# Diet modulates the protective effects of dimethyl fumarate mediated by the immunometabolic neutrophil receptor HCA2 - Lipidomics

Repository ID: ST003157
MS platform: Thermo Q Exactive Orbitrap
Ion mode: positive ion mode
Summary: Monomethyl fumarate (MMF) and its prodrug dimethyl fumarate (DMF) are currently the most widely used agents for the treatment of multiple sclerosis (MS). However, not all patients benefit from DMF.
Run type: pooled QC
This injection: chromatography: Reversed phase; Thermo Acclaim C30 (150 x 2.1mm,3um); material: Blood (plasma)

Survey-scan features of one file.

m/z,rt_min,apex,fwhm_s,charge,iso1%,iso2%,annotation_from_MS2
847.4232,1.28,1.0e7,8,2,86,-,
715.3466,1.28,1.0e7,10,2,68,-,
641.3204,1.28,1.0e7,12,2,61,-,
784.9470,1.28,9.5e6,12,2,68,-,
869.4365,1.28,9.4e6,8,-,-,-,
674.8812,1.28,7.8e6,12,2,83,-,
693.3329,1.28,7.3e6,8,-,-,-,
770.9203,1.28,7.3e6,12,2,76,-,
671.3209,1.28,7.0e6,8,-,-,-,
913.4626,1.28,6.7e6,8,2,56,-,
891.4495,1.28,6.6e6,6,-,-,-,
619.3079,1.28,6.5e6,8,2,43,-,
726.8943,1.28,6.3e6,12,2,63,-,
1215.6262,1.28,6.2e6,10,1,79,-,
652.8686,1.28,6.1e6,12,2,62,-,
949.5024,1.28,5.8e6,8,1,45,-,
682.8685,1.28,5.8e6,12,2,63,-,
611.3197,1.28,5.4e6,12,2,66,-,
751.3848,1.30,3.6e7,10,2,58,-,
729.3720,1.30,3.2e7,10,2,76,-,
839.4366,1.30,2.4e7,10,2,72,-,
699.3722,1.30,2.3e7,12,2,76,-,
809.4366,1.30,2.0e7,12,2,75,-,
787.4234,1.30,2.0e7,10,2,93,-,
677.3593,1.30,1.9e7,10,2,47,-,
875.4755,1.30,1.1e7,10,2,98,-,
762.9341,1.30,9.4e6,12,2,100,-,
905.4755,1.30,8.7e6,10,2,111,-,
828.9721,1.30,8.5e6,12,2,51,-,
1303.6774,1.30,7.6e6,8,1,49,-,
1199.6516,1.30,7.4e6,10,1,56,-,
748.9068,1.30,6.9e6,14,2,80,-,
696.8945,1.30,6.9e6,12,2,107,-,
1243.6765,1.30,6.6e6,10,1,64,-,
1347.7029,1.30,6.5e6,10,1,74,-,
897.4889,1.30,6.4e6,12,2,147,-,
806.9589,1.30,6.2e6,14,2,145,-,
704.8816,1.30,6.1e6,12,2,79,-,
1155.6253,1.30,6.1e6,10,1,54,-,
1287.7025,1.30,5.8e6,10,1,88,-,
927.4889,1.30,5.4e6,12,2,108,-,
1436.7586,1.30,5.4e6,6,-,-,-,
1391.7269,1.30,5.3e6,10,-,-,-,
1463.8040,1.30,5.2e6,10,1,52,-,
1331.7297,1.30,5.2e6,10,1,99,-,
337.0589,1.38,5.1e6,8,-,-,-,
331.0421,1.43,9.4e6,11,1,10,-,
346.0066,1.43,5.2e6,19,-,-,-,
293.0955,1.47,6.2e6,13,-,-,-,EDTA; C10H16N2O8 [M+H]+
315.0774,1.53,1.9e7,21,1,11,2,C10H16N2O8 [M+Na]+
279.1141,1.69,4.5e7,10,1,15,4,
440.2737,1.78,8.2e6,11,1,23,3,
518.3208,2.26,1.0e7,13,1,31,6,LPC 18:3; C26H48NO7P [M+H]+
468.3053,2.29,2.5e7,12,1,24,4,LPC 14:0; C22H46NO7P [M+H]+
590.3174,2.42,7.5e6,13,1,30,7,
568.3357,2.48,7.8e7,10,1,32,8,
494.3205,2.48,5.0e7,12,1,28,5,
1109.6463,2.50,6.4e6,14,1,72,-,
566.3175,2.54,1.8e7,16,1,34,-,
526.3251,2.54,5.3e6,15,1,35,-,
544.3359,2.57,3.1e8,15,1,31,6,
1087.6629,2.57,1.8e7,13,1,48,17,
1063.6640,2.62,4.4e7,13,1,58,22,
1085.6467,2.62,1.7e7,15,1,63,-,
520.3362,2.65,7.6e8,12,1,29,5,
1039.6653,2.65,8.1e7,9,1,60,16,
1061.6471,2.65,3.6e7,11,1,53,-,C52H100N2NaO14P2+
502.3258,2.65,1.9e7,12,1,30,8,
542.3179,2.69,4.1e7,21,1,31,-,C26H50NO7P [M+Na]+
483.2447,2.69,1.1e7,16,1,29,6,
482.3208,2.69,8.5e6,12,1,31,-,
455.2693,2.75,2.3e7,10,1,27,2,
546.3511,2.95,4.9e7,16,1,31,6,C28H53NO7P+
570.3508,2.95,2.8e7,16,1,30,6,C30H53NO7P+
568.3329,2.95,8.4e6,18,-,-,-,C28H52NNaO7P+
518.3180,3.07,3.5e7,24,1,25,-,
496.3363,3.12,1.0e9,13,1,27,4,C24H51NO7P+
991.6658,3.12,1.6e8,11,1,54,16,C48H101N2O14P2+
1013.6476,3.12,5.9e7,11,1,52,17,C48H100N2NaO14P2+
1017.6811,3.12,3.2e7,18,1,53,18,
478.3258,3.12,2.9e7,13,1,26,5,
459.2446,3.12,1.3e7,16,1,25,-,
1024.7249,3.20,3.1e7,12,1,54,14,
1039.6628,3.20,1.6e7,20,1,62,-,
1046.7070,3.20,1.5e7,12,1,50,17,
522.3518,3.28,4.5e8,11,1,29,5,
529.3955,3.28,3.2e8,13,1,28,5,
1050.7400,3.28,3.8e7,9,1,55,18,
1043.6964,3.28,2.5e7,11,1,61,21,C52H105N2O14P2+
1072.7218,3.28,2.0e7,11,1,56,22,
528.3892,3.28,1.9e7,13,-,-,-,
1057.7842,3.28,1.4e7,9,1,41,15,
511.3851,3.28,7.4e6,11,1,24,-,
1079.7661,3.28,6.3e6,9,1,73,-,
544.3332,3.33,3.1e7,15,1,26,-,LPC 18:1; C26H52NO7P [M+Na]+
551.3771,3.33,1.9e7,13,1,31,-,
1065.6781,3.33,1.7e7,11,1,50,22,C52H104N2NaO14P2+
504.3410,3.33,1.3e7,11,1,28,-,
485.2602,3.33,9.4e6,11,1,21,-,
548.3664,3.50,1.1e7,13,1,30,-,
870.5638,3.54,7.5e6,15,2,91,-,
892.5767,3.54,6.3e6,16,2,92,-,
848.5509,3.59,7.6e6,17,2,86,-,
826.5381,3.59,6.6e6,16,2,84,-,
482.3569,3.61,7.8e6,13,1,27,5,C24H53NO6P+
510.3519,3.65,1.4e7,13,1,29,5,
616.1726,3.68,2.0e7,18,1,40,8,
554.1729,3.78,1.5e7,8,1,46,32,
371.0989,3.78,1.3e7,8,1,28,19,
355.0676,3.78,6.5e6,8,1,25,15,
1047.7286,4.00,1.2e8,9,1,59,18,C52H109N2O14P2+
1069.7103,4.00,1.1e8,9,1,58,19,C52H108N2NaO14P2+
1593.0711,4.00,8.0e6,6,1,85,-,
1070.2122,4.00,7.6e6,6,1,37,-,
1137.6974,4.00,6.7e6,9,1,88,28,
524.3678,4.04,9.7e8,11,1,29,5,
546.3495,4.04,1.0e8,14,1,29,5,
487.2763,4.04,2.4e7,14,1,26,5,
506.3573,4.04,2.4e7,11,1,19,6,
550.3830,4.06,1.9e7,10,1,27,-,
793.6238,4.25,5.3e6,7,1,48,12,
628.1919,4.27,6.3e6,8,1,59,40,
538.3844,4.40,9.1e6,11,1,30,6,LPC 19:0; C27H56NO7P [M+H]+
793.6245,4.42,5.4e6,7,1,48,15,
552.4013,4.84,5.1e6,11,1,30,6,
675.5429,6.94,1.0e7,13,1,43,10,C37H75N2O6P [M+H]+
678.5052,7.10,1.5e7,13,1,41,10,C36H72NO8P [M+H]+
854.5674,7.10,1.0e7,12,1,57,17,PC 42:10; C50H80NO8P [M+H]+
804.5519,7.12,1.2e7,18,1,51,-,C46H78NO8P [M+H]+
701.5580,7.16,1.9e7,13,1,45,11,C39H78N2O6P+
723.5396,7.16,6.0e6,13,1,44,11,C39H77N2NaO6P+
704.5212,7.21,9.2e6,16,1,42,10,C38H75NO8P+
754.5370,7.29,1.7e7,14,1,46,12,
830.5677,7.44,4.6e7,14,1,52,15,
852.5494,7.44,6.4e6,14,1,55,-,
780.5521,7.46,4.0e7,17,1,50,14,C44H78NO8P [M+H]+
802.5340,7.46,6.2e6,18,-,-,-,C44H78NO8P [M+Na]+
730.5368,7.52,5.5e7,14,1,45,11,C40H77NO8P+
752.5186,7.52,8.5e6,14,1,46,-,
689.5577,7.66,1.1e7,14,1,44,9,
806.5676,7.74,1.9e8,14,1,51,14,
756.5524,7.74,9.7e7,20,1,47,12,
828.5487,7.74,3.2e7,14,1,51,-,
778.5341,7.74,1.6e7,22,1,49,-,C42H78NO8P [M+Na]+
896.5363,7.74,5.8e6,14,1,56,15,
599.5019,7.87,1.6e7,10,1,42,9,
876.5576,7.87,7.5e6,10,1,52,-,
802.5341,7.87,6.4e6,13,1,50,-,
881.5130,7.90,5.3e6,10,1,56,14,
782.5682,7.99,3.1e8,15,1,49,13,
804.5492,7.99,5.3e7,15,1,50,-,
872.5367,7.99,9.0e6,15,1,49,14,
856.5833,8.03,1.1e7,14,1,53,17,PC 42:9; C50H82NO8P [M+H]+
625.5176,8.03,7.3e6,11,1,45,10,C41H70O5 [M+H-H2O]+
768.5532,8.06,8.0e6,14,1,49,13,
575.5023,8.06,5.4e6,11,1,42,9,C37H68O5 [M+H-H2O]+
623.5026,8.24,5.1e6,15,1,46,-,
756.5523,8.32,6.9e7,17,1,46,12,
1194.8162,8.32,4.5e7,10,1,78,35,
744.5525,8.32,2.2e7,17,1,46,13,C41H78NO8P [M+H]+
1199.7711,8.32,1.6e7,9,1,78,33,
778.5342,8.32,9.5e6,14,1,47,-,C42H78NNaO8P+
1215.7447,8.32,8.1e6,9,1,82,39,
896.5355,8.44,1.3e7,19,1,47,19,
806.5676,8.49,1.3e9,16,1,51,15,C46H81NO8P+
703.5730,8.49,2.9e8,12,1,43,10,
828.5482,8.49,1.1e8,16,1,51,15,
1612.1270,8.49,4.6e7,12,1,102,59,
725.5547,8.49,4.5e7,16,1,40,10,
1634.1087,8.49,3.3e7,12,1,104,63,
1531.1142,8.49,1.9e7,12,1,108,51,
1509.1329,8.49,1.5e7,12,1,98,49,
770.5674,8.49,1.2e7,18,1,47,12,C43H80NO8P [M+H]+
1660.1221,8.53,6.5e6,14,1,97,57,
832.5821,8.59,2.1e8,16,1,54,16,PC 40:7; C48H82NO8P [M+H]+
706.5364,8.59,5.6e7,16,1,41,10,C38H77NO8P+
854.5642,8.63,2.4e7,16,1,51,16,
1566.1863,8.63,9.4e6,11,1,87,54,
599.5016,8.63,8.0e6,11,1,41,-,
728.5185,8.63,6.5e6,16,1,48,-,
1544.2040,8.63,6.2e6,11,1,94,53,
738.6451,8.67,3.3e8,14,1,47,11,
760.6266,8.67,6.6e7,14,1,47,12,
737.6392,8.67,1.4e7,17,-,-,-,
1498.2653,8.67,6.4e6,10,1,80,45,
792.5874,8.70,9.1e6,17,1,49,13,C46H83NO7P+
732.5524,8.76,2.7e8,16,1,45,11,
754.5340,8.76,4.2e7,12,1,43,-,
729.5891,8.82,8.7e6,16,1,43,-,C41H82N2O6P+
1536.0932,8.82,6.5e6,14,1,122,-,
858.5974,8.82,6.0e6,23,1,64,19,C50H84NO8P [M+H]+
782.5676,8.87,2.9e9,18,1,49,-,
1564.1273,8.87,2.2e8,14,1,97,50,
804.5482,8.87,1.2e8,21,1,49,-,C44H80NO8P [M+Na]+
1586.1077,8.87,4.4e7,14,1,115,63,
1514.1110,8.87,2.3e7,14,1,103,-,
1524.1185,8.87,2.0e7,11,1,88,44,
1195.8306,8.87,1.3e7,14,2,74,-,
786.5775,8.87,1.3e7,14,-,-,-,
1591.5892,8.87,1.2e7,11,1,63,21,
1546.0962,8.87,8.4e6,21,1,86,54,
2368.6666,8.87,8.2e6,11,-,-,-,
1977.8905,8.87,8.0e6,11,-,-,-,
1977.3875,8.87,7.4e6,11,-,-,-,
1575.1151,8.87,5.8e6,18,2,127,-,
1590.1406,8.93,5.9e7,18,1,96,52,
570.5452,8.93,5.7e7,18,1,38,8,
1588.6242,8.93,5.5e6,14,2,246,-,
808.5816,9.00,9.0e8,18,1,51,14,
830.5633,9.00,5.7e7,14,1,52,-,
1616.1586,9.00,1.8e7,14,1,94,43,
1612.1243,9.00,1.7e7,11,1,116,-,
1209.3425,9.00,6.2e6,11,-,-,-,
1563.1113,9.06,2.3e7,15,-,-,-,
1562.1080,9.06,1.4e7,15,-,-,-,
805.6183,9.06,9.3e6,11,-,-,-,
601.5172,9.06,6.4e6,15,-,-,-,
1171.3293,9.06,6.4e6,24,2,141,-,
1550.1114,9.06,6.2e6,31,2,204,-,
1955.3994,9.06,5.9e6,21,-,-,-,
1540.1225,9.11,1.2e8,14,1,79,-,
1538.1081,9.11,9.7e7,17,1,115,-,
1567.1446,9.11,8.2e7,18,1,52,-,
1543.5874,9.11,3.1e7,10,1,61,-,
758.5105,9.11,2.4e7,17,1,47,17,
2295.6692,9.11,1.8e7,14,2,191,-,
1916.8889,9.11,1.8e7,10,2,242,-,
2321.6814,9.11,1.6e7,25,1,79,44,
2298.6793,9.11,1.6e7,14,1,42,18,
1929.8923,9.11,1.5e7,14,2,123,-,
1563.6184,9.11,1.3e7,18,1,84,-,
2322.1818,9.11,1.2e7,14,1,66,-,
1556.0913,9.11,9.1e6,21,2,120,-,
1568.5939,9.11,7.8e6,21,1,90,-,
1906.8996,9.11,6.7e6,10,-,-,-,
758.5679,9.18,5.5e9,17,1,47,12,C42H81NO8P+
1516.1276,9.18,7.9e8,17,1,94,45,
780.5480,9.18,3.0e8,17,1,48,-,C42H80NO8P [M+Na]+
1538.6102,9.18,5.1e7,14,2,218,-,
1159.3294,9.18,3.1e7,14,2,132,-,
1540.6203,9.18,1.3e7,16,1,35,-,
1527.1201,9.18,1.1e7,16,2,127,-,
796.5208,9.18,7.2e6,16,1,60,-,
1148.3357,9.18,6.3e6,14,2,132,-,
705.5869,9.18,5.4e6,27,1,29,-,SM 34:0;O2; C39H81N2O6P [M+H]+
1542.1405,9.22,1.8e8,16,1,89,44,
1943.9053,9.22,9.5e6,27,1,50,-,
790.5708,9.22,8.1e6,17,1,54,-,PC O-38:7; C46H80NO7P [M+H]+
1944.4075,9.22,7.4e6,16,1,58,36,
784.5822,9.28,1.2e9,20,1,49,14,
1569.1641,9.28,2.8e7,17,1,47,17,
1565.6288,9.28,7.5e6,20,-,-,-,
740.5216,9.28,7.2e6,13,1,57,-,C41H75NO8P+
1185.3423,9.28,6.4e6,37,2,132,-,
806.5645,9.33,8.5e7,23,1,47,-,
1591.1447,9.33,1.1e7,13,-,-,-,
820.5827,9.39,1.2e7,16,1,55,15,C47H83NO8P+
848.5363,9.39,9.6e6,19,1,49,-,
874.5530,9.39,8.8e6,13,1,54,-,
1533.1535,9.49,1.2e7,9,1,101,64,
843.5810,9.49,1.1e7,12,1,43,14,
775.5931,9.54,1.0e8,22,1,47,11,
1528.1973,9.54,3.9e7,12,1,93,43,
1511.1710,9.54,2.1e7,16,1,93,46,
1583.1682,9.54,1.3e7,16,1,104,64,
1559.1694,9.54,1.2e7,22,1,111,-,
1151.8964,9.54,6.5e6,9,2,131,-,
753.6692,9.54,6.0e6,16,1,35,-,
1556.1835,9.54,5.3e6,9,1,56,47,
753.6124,9.59,2.1e9,16,1,45,11,
808.5825,9.59,5.6e8,16,1,51,24,
752.6066,9.59,1.3e8,16,-,-,-,
1506.2157,9.59,1.2e8,13,1,90,40,
1561.1859,9.59,5.9e7,13,1,89,51,
1537.1870,9.59,5.6e7,16,1,87,41,
792.5878,9.59,1.9e7,16,1,59,19,
1505.2095,9.59,1.5e7,13,-,-,-,
627.5333,9.64,1.3e8,13,1,48,11,
904.5887,9.64,5.8e7,13,1,56,17,
746.5693,9.64,2.7e7,16,1,48,14,C41H80NO8P [M+H]+
1640.1641,9.64,2.0e7,16,1,93,61,
887.5615,9.64,1.9e7,13,1,51,19,
1592.1570,9.64,1.7e7,13,1,100,66,
818.6034,9.64,1.2e7,16,1,54,17,PC O-40:7; C48H84NO7P [M+H]+
909.5447,9.64,1.1e7,16,1,44,13,
1616.1557,9.64,9.1e6,16,1,83,74,
1662.1485,9.64,7.4e6,13,1,91,49,
1671.1377,9.64,6.9e6,13,1,92,48,
1695.1350,9.64,6.9e6,13,1,89,56,
830.5643,9.71,1.9e7,25,1,53,-,
834.5985,9.76,9.4e7,19,1,55,16,PC 40:6; C48H84NO8P [M+H]+
766.5734,9.76,3.0e7,16,1,52,-,C44H81NO7P+
856.5818,9.76,1.1e7,16,1,51,-,
832.5808,9.81,1.6e7,18,1,45,-,C46H84NNaO8P+
818.5658,9.86,7.9e6,14,1,49,-,C45H82NNaO8P+
796.5842,9.91,4.8e7,17,1,49,-,C45H83NO8P+
807.6358,9.91,1.5e7,17,1,50,12,
603.5344,9.91,1.2e7,14,1,42,10,
663.4537,10.00,5.5e8,13,1,46,11,Tris(2;4-di-tert-butylphenyl)phosphate; C42H63O4P [M+H]+
1342.9273,10.00,2.1e8,10,1,89,44,
1347.8811,10.00,1.2e8,13,1,93,44,
607.3904,10.00,9.4e7,13,1,40,8,
680.4792,10.00,8.5e7,13,1,47,11,
685.4345,10.00,8.1e7,16,1,48,11,
551.3279,10.00,2.9e7,13,1,38,7,
1325.9004,10.00,1.6e7,10,1,89,42,
495.2652,10.00,1.6e7,13,1,29,5,
723.5092,10.00,1.3e7,13,1,47,13,
1363.8544,10.00,7.2e6,13,1,104,53,
711.5656,10.00,6.5e6,14,1,47,11,
722.5018,10.00,6.1e6,13,-,-,-,
701.4086,10.00,5.4e6,19,1,43,14,
768.5908,10.13,8.1e7,18,1,50,13,
790.5718,10.13,1.1e7,18,1,51,-,
742.5746,10.13,1.1e7,17,1,44,-,
772.5855,10.18,8.4e7,18,1,46,13,C43H82NO8P [M+H]+
794.5678,10.18,1.0e7,22,1,52,-,C43H82NNaO8P+
798.5991,10.18,8.3e6,24,1,50,15,
794.6048,10.23,5.9e7,19,1,52,12,C46H84NO7P [M+H]+
816.5872,10.23,8.3e6,19,1,53,-,
784.5853,10.28,2.3e8,19,1,49,-,
806.5669,10.28,3.4e7,16,1,50,-,
874.5542,10.28,5.7e6,19,1,55,-,
832.5829,10.35,1.5e7,20,1,52,-,C46H84NNaO8P+
834.6003,10.40,5.2e8,17,1,54,17,PC 40:6; C48H84NO8P [M+H]+
856.5811,10.40,7.7e7,14,1,54,16,
924.5694,10.40,1.1e7,14,1,50,19,
860.6154,10.40,7.9e6,17,1,52,25,
1668.1918,10.40,7.5e6,14,1,89,45,
731.6063,10.45,2.7e7,17,1,45,12,C41H84N2O6P+
756.5512,10.45,2.4e7,13,1,41,-,
744.5899,10.45,2.3e7,17,1,43,12,
734.5694,10.51,1.8e8,17,1,44,11,
627.5343,10.51,1.3e7,16,1,46,25,
843.5832,10.51,6.7e6,16,1,50,17,
1616.1597,10.51,6.3e6,16,1,110,-,
771.6072,10.51,5.5e6,16,-,-,-,
1595.1773,10.57,1.1e7,26,-,-,-,
1494.1460,10.57,1.1e7,16,1,94,41,
1516.1262,10.57,5.7e6,13,1,90,69,
760.5852,10.62,2.3e9,20,1,46,12,C42H82NO8P [M+H]+
1520.1618,10.62,1.6e8,16,1,92,46,
782.5653,10.62,1.4e8,23,1,49,-,C42H82NNaO8P+
1542.1427,10.62,7.1e7,16,1,108,54,
1542.6451,10.62,1.9e7,16,1,64,20,
1162.3552,10.62,1.5e7,16,2,143,-,
2302.7228,10.62,1.2e7,13,-,-,-,
1610.1301,10.62,7.6e6,16,1,99,51,
1151.8661,10.62,5.4e6,12,-,-,-,
760.5277,10.67,9.5e6,20,1,52,-,
760.4928,10.67,5.6e6,20,-,-,-,
1546.1748,10.72,2.7e7,16,1,93,47,
1568.1578,10.72,1.7e7,16,1,91,-,
850.5525,10.72,1.4e7,23,1,47,15,
1175.3630,10.72,5.8e6,13,2,125,-,
684.2025,10.78,3.4e7,13,1,63,49,
1570.1759,10.84,6.0e7,14,1,94,55,
836.6139,10.84,3.7e7,23,1,56,17,
1592.1579,10.84,2.5e7,14,1,93,-,
603.5342,10.84,7.6e6,14,1,46,-,
1212.3706,10.84,5.9e6,16,2,124,-,
810.6006,10.89,2.4e9,16,1,51,14,C46H84NO8P [M+H]+
1620.1920,10.89,1.5e8,13,1,99,51,
2036.9785,10.89,6.7e6,10,-,-,-,
2036.4799,10.89,6.5e6,10,1,54,-,
2022.9643,10.89,6.4e6,13,1,70,-,
1617.6698,10.89,6.4e6,13,2,307,-,
2023.4685,10.89,6.4e6,13,-,-,-,
832.5804,10.95,1.3e8,19,1,52,-,C46H84NNaO8P+
1642.1736,10.95,4.7e7,16,1,117,65,
1642.6755,10.95,1.2e7,13,1,75,17,
1237.3780,10.95,1.1e7,16,2,144,-,
810.6619,10.95,6.9e6,23,-,-,-,
900.5687,11.01,1.7e7,19,1,58,16,
629.5501,11.05,1.3e7,13,1,42,-,
906.6074,11.05,6.2e6,13,1,54,-,
1619.1771,11.10,2.3e7,31,-,-,-,
1213.8811,11.10,8.8e6,11,2,99,-,
809.6514,11.10,5.1e6,14,-,-,-,
814.6159,11.16,1.2e7,30,-,-,-,
1546.1781,11.16,8.3e6,17,1,89,45,
1606.6784,11.16,6.6e6,17,2,143,-,
1999.4726,11.16,5.8e6,20,2,147,-,
786.6011,11.19,3.7e9,17,1,49,13,C44H85NO8P+
1572.1935,11.19,3.3e8,14,1,96,50,
2380.2684,11.19,1.8e7,11,2,208,-,
2379.7680,11.19,1.4e7,14,-,-,-,
1986.9691,11.19,1.1e7,14,2,236,-,
1583.1829,11.19,8.0e6,14,2,169,-,
1190.3894,11.19,6.5e6,18,2,165,-,
1594.1747,11.24,7.4e7,20,1,126,96,
1594.6759,11.24,2.5e7,18,1,80,30,
786.6602,11.24,1.6e7,14,1,45,12,
786.6989,11.24,8.7e6,18,1,45,-,
808.5813,11.29,1.5e8,27,1,48,-,
1201.3796,11.29,1.9e7,18,2,129,-,
1662.1612,11.29,7.1e6,23,1,126,56,
768.5561,11.33,1.0e7,12,1,42,12,
1235.3766,11.33,5.1e6,15,2,137,-,
876.5701,11.44,2.1e7,22,1,50,15,
